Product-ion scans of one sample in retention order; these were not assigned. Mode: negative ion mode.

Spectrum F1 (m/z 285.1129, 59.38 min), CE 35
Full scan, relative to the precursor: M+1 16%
strong (>30%): 241.1148 267.0929
weak (<5%): 257.0729 268.1543

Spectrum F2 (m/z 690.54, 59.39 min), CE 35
strong (>30%): 644.1351 671.4257 655.1956 666.3982 645.1668 632.0061 601.9977 619.0511 673.3708 617.6185 672.2861
medium (5-30%): 606.9610 468.9337 555.9058 681.1400 489.8811 654.4929 577.3503 557.6845 625.9201

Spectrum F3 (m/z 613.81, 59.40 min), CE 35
strong (>30%): 590.1130 567.1154 554.4288 577.2930 526.4295 504.2756 488.1357 589.2337 578.3038 453.0174
medium (5-30%): 595.0117 575.7237 495.0546 596.2670 540.8654 595.6506 513.2387 525.0248 483.0261 433.2579 570.1252 514.0541 462.9646 373.4146 385.9185 192.9889 518.0939 529.5027

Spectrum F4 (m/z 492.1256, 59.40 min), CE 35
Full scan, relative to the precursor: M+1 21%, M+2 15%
strong (>30%): 456.2196 454.2506
medium (5-30%): 445.1808 455.1496 473.7486 446.0986 448.1232 476.9218
weak (<5%): 289.9145 449.8181 441.3143 475.3692 412.8089 440.4202 345.2567 377.3307 456.9797

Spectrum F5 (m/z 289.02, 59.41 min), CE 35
strong (>30%): 271.2268 209.1435
weak (<5%): 210.0829 245.2299

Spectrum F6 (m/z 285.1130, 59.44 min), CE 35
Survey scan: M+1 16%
strong (>30%): 241.1951 267.2607
weak (<5%): 257.1936

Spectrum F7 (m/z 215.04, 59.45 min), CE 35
strong (>30%): 135.1186
medium (5-30%): 197.1857 153.0648 171.0316 179.0079 151.0961
weak (<5%): 186.9259 155.0337

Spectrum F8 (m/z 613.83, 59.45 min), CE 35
strong (>30%): 566.9920 595.5212 509.2910 468.1032 577.1560 581.9997 293.2379 547.8222 511.1296
medium (5-30%): 570.4630 578.2794 525.7963 327.8592 427.2240 268.9599 583.4007 521.1474 279.0340 549.0373 586.1194 517.5626 221.1875 421.4271 510.5280 526.4910 513.4605 485.0462

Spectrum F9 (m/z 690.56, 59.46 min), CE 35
strong (>30%): 675.0122 672.2755 645.2566 647.0113 594.2886 666.6084 542.0511 643.9732
medium (5-30%): 195.0124 564.4268 569.8754 652.1788 612.0859 628.9136 575.2836 646.0374 670.9062 633.0450

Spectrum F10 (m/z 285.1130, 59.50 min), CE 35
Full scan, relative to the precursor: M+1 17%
strong (>30%): 241.1316 267.1173
weak (<5%): 223.2796

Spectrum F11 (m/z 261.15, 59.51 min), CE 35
strong (>30%): 243.1236

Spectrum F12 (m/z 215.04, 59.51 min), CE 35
strong (>30%): 134.9804 79.8724 197.0665
medium (5-30%): 153.0723 169.1008 171.0878 151.0562
weak (<5%): 178.9800 186.9967 117.0400 92.8684 166.9980 155.0065 143.0828 109.0620

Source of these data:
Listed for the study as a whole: food metagenome, blank sample
Instrument: LTQ-FT (Thermo Fisher Scientific)
Run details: organism: food metagenome; food: Yogurt
Study: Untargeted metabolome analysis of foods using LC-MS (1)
